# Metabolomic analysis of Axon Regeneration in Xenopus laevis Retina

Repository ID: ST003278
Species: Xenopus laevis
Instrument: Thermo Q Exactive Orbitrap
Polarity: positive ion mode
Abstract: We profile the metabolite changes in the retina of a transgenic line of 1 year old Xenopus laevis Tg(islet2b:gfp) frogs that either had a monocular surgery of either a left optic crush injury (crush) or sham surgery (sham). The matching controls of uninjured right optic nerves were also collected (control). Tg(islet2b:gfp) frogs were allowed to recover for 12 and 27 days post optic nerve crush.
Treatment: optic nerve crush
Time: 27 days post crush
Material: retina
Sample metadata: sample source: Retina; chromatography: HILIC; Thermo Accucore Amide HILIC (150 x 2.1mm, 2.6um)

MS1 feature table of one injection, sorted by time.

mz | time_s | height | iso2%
374.3408 | 155 | 1.0e6 | -
277.1043 | 155 | 1.0e6 | -
82.0530 | 155 | 9.8e5 | -
372.2581 | 155 | 9.4e5 | -
336.2735 | 155 | 9.3e5 | -
527.2734 | 155 | 9.3e5 | -
302.2835 | 155 | 8.6e5 | -
268.2112 | 155 | 8.6e5 | -
449.2861 | 155 | 8.5e5 | -
108.0810 | 155 | 8.4e5 | -
437.2347 | 155 | 8.4e5 | -
233.0781 | 155 | 8.3e5 | -
150.1275 | 155 | 8.2e5 | -
129.1385 | 155 | 8.1e5 | -
483.2471 | 155 | 8.1e5 | -
405.0524 | 155 | 8.0e5 | -
193.1332 | 155 | 7.9e5 | -
478.2919 | 155 | 7.9e5 | 34
330.3145 | 155 | 7.9e5 | -
254.2836 | 155 | 7.8e5 | -
509.2865 | 155 | 7.2e5 | -
497.2348 | 155 | 7.1e5 | -
90.0917 | 155 | 7.0e5 | -
174.1486 | 155 | 7.0e5 | -
222.1695 | 155 | 7.0e5 | -
564.3578 | 155 | 6.9e5 | -
71.0821 | 155 | 6.9e5 | -
495.0892 | 155 | 6.9e5 | -
250.2008 | 155 | 6.8e5 | -
202.1798 | 155 | 6.8e5 | -
428.3362 | 155 | 6.8e5 | -
472.3620 | 155 | 6.7e5 | -
742.4490 | 155 | 6.6e5 | -
537.3384 | 155 | 6.5e5 | -
479.0942 | 155 | 6.4e5 | -
301.0745 | 155 | 6.3e5 | -
228.2318 | 155 | 6.2e5 | -
416.2842 | 155 | 6.2e5 | -
326.2529 | 155 | 6.2e5 | -
581.3648 | 155 | 6.2e5 | -
481.2609 | 155 | 6.1e5 | -
543.2474 | 155 | 6.1e5 | -
116.1435 | 155 | 6.0e5 | -
155.1176 | 155 | 6.0e5 | -
230.2473 | 155 | 5.9e5 | -
97.0400 | 155 | 5.9e5 | -
752.5141 | 155 | 5.9e5 | -
239.1483 | 155 | 5.8e5 | -
158.1538 | 155 | 5.7e5 | -
255.1561 | 155 | 5.7e5 | -
625.3907 | 155 | 5.6e5 | -
388.3928 | 155 | 5.5e5 | -
615.3257 | 155 | 5.5e5 | -
188.1642 | 155 | 5.5e5 | -
272.2940 | 155 | 5.5e5 | -
121.0163 | 155 | 5.4e5 | -
144.1381 | 155 | 5.4e5 | -
122.0965 | 155 | 5.3e5 | -
165.1384 | 155 | 5.1e5 | -
155.1540 | 155 | 5.1e5 | -
400.3049 | 155 | 5.0e5 | -
506.3235 | 155 | 5.0e5 | -
172.1329 | 155 | 4.9e5 | -
516.3884 | 155 | 4.9e5 | -
141.1020 | 155 | 4.9e5 | -
434.2659 | 155 | 4.8e5 | -
391.1924 | 155 | 4.8e5 | -
465.2601 | 155 | 4.8e5 | -
172.1693 | 155 | 4.7e5 | -
571.2994 | 155 | 4.6e5 | -
462.2971 | 155 | 4.6e5 | -
316.3201 | 155 | 4.6e5 | -
511.0843 | 155 | 4.5e5 | -
242.2471 | 155 | 4.4e5 | -
328.3199 | 155 | 4.4e5 | -
278.0667 | 155 | 4.4e5 | -
280.1902 | 155 | 4.4e5 | -
183.1619 | 155 | 4.2e5 | -
786.4752 | 155 | 4.1e5 | -
560.4146 | 155 | 4.1e5 | -
126.1274 | 155 | 4.1e5 | -
677.3227 | 155 | 4.0e5 | -
796.5402 | 155 | 4.0e5 | -
200.2370 | 155 | 4.0e5 | -
659.3517 | 155 | 3.9e5 | -
138.0911 | 155 | 3.9e5 | -
174.1849 | 155 | 3.9e5 | -
541.2608 | 155 | 3.9e5 | -
138.0660 | 155 | 3.8e5 | -
439.2211 | 155 | 3.8e5 | -
536.3640 | 155 | 3.6e5 | -
550.3499 | 155 | 3.5e5 | -
669.4170 | 155 | 3.5e5 | -
340.3567 | 155 | 3.5e5 | -
124.0756 | 155 | 3.5e5 | -
473.3658 | 155 | 3.5e5 | -
158.1173 | 155 | 3.4e5 | -
340.3930 | 155 | 3.3e5 | -
499.2210 | 155 | 3.3e5 | -
389.2499 | 155 | 3.3e5 | -
356.3150 | 155 | 3.2e5 | -
114.0663 | 155 | 3.2e5 | -
291.2158 | 155 | 3.2e5 | -
336.3100 | 155 | 3.1e5 | -
283.1745 | 155 | 3.1e5 | -
209.2008 | 155 | 3.0e5 | -
289.1404 | 155 | 3.0e5 | -
608.3831 | 155 | 3.0e5 | -
106.0865 | 155 | 2.9e5 | -
590.4245 | 155 | 2.8e5 | -
460.3103 | 155 | 2.7e5 | -
354.2841 | 155 | 2.7e5 | -
460.2749 | 155 | 2.7e5 | -
272.2579 | 155 | 2.7e5 | -
407.0492 | 155 | 2.7e5 | -
545.2443 | 155 | 2.6e5 | -
364.3410 | 155 | 2.6e5 | -
342.1010 | 155 | 2.6e5 | -
71.0860 | 155 | 2.5e5 | -
376.3565 | 155 | 2.5e5 | -
482.4040 | 155 | 2.4e5 | -
550.6272 | 155 | 2.3e5 | -
525.2873 | 155 | 2.2e5 | -
87.7027 | 159 | 1.5e5 | -
123.0791 | 160 | 2.5e6 | -
273.1666 | 160 | 2.5e6 | -
432.2793 | 160 | 2.4e6 | -
139.1227 | 160 | 2.4e6 | -
228.2681 | 160 | 2.4e6 | -
87.0921 | 160 | 2.4e6 | -
346.3096 | 160 | 2.1e6 | -
532.3832 | 160 | 2.1e6 | -
141.1384 | 160 | 2.1e6 | -
353.1445 | 160 | 1.9e6 | -
296.2425 | 160 | 1.9e6 | -
217.1043 | 160 | 1.9e6 | -
313.3205 | 160 | 1.8e6 | -
130.1589 | 160 | 1.8e6 | -
305.1563 | 160 | 1.7e6 | -
576.4093 | 160 | 1.7e6 | -
100.1124 | 160 | 1.7e6 | -
308.2424 | 160 | 1.7e6 | -
328.2322 | 160 | 1.7e6 | -
203.1751 | 160 | 1.6e6 | -
111.0918 | 160 | 1.6e6 | -
261.1303 | 160 | 1.6e6 | -
314.3045 | 160 | 1.6e6 | -
132.1018 | 160 | 1.6e6 | -
620.4353 | 160 | 1.5e6 | -
285.2894 | 160 | 1.5e6 | -
488.3570 | 160 | 1.5e6 | -
476.3054 | 160 | 1.5e6 | -
182.1901 | 160 | 1.4e6 | -
318.2784 | 160 | 1.4e6 | -
212.1488 | 160 | 1.4e6 | -
208.1175 | 160 | 1.4e6 | -
299.3051 | 160 | 1.4e6 | -
566.3441 | 160 | 1.3e6 | 25
144.9819 | 160 | 1.3e6 | -
195.1224 | 160 | 1.3e6 | -
271.2738 | 160 | 1.3e6 | -
118.0863 | 160 | 1.3e6 | -
326.3773 | 160 | 1.3e6 | -
196.2056 | 160 | 1.3e6 | -
277.1134 | 160 | 1.2e6 | -
84.0642 | 160 | 1.2e6 | -
444.3310 | 160 | 1.2e6 | -
82.0530 | 160 | 1.1e6 | -
195.1489 | 160 | 1.1e6 | -
664.4615 | 160 | 1.1e6 | -
251.1848 | 160 | 1.1e6 | -
258.2785 | 160 | 1.1e6 | -
610.3703 | 160 | 1.1e6 | -
116.1071 | 160 | 1.0e6 | -
250.2008 | 160 | 1.0e6 | -
97.0763 | 160 | 9.9e5 | -
349.1824 | 160 | 9.6e5 | -
193.1332 | 160 | 9.5e5 | -
522.3181 | 160 | 9.5e5 | 35
342.3358 | 160 | 9.4e5 | -
368.4242 | 160 | 9.3e5 | -
215.1250 | 160 | 9.3e5 | -
268.2111 | 160 | 9.3e5 | -
348.3253 | 160 | 9.2e5 | -
336.2735 | 160 | 9.2e5 | -
312.2889 | 160 | 9.0e5 | -
270.2786 | 160 | 8.9e5 | -
654.3963 | 160 | 8.8e5 | -
114.1278 | 160 | 8.7e5 | -
153.1384 | 160 | 8.7e5 | -
222.1695 | 160 | 8.6e5 | -
313.1977 | 160 | 8.4e5 | -
520.3316 | 160 | 8.3e5 | -
115.1231 | 160 | 8.3e5 | -
708.4878 | 160 | 8.1e5 | -
127.1229 | 160 | 8.1e5 | -
132.0031 | 160 | 7.8e5 | -
365.1564 | 160 | 7.8e5 | -
285.3274 | 160 | 7.8e5 | -
239.1483 | 160 | 7.8e5 | -
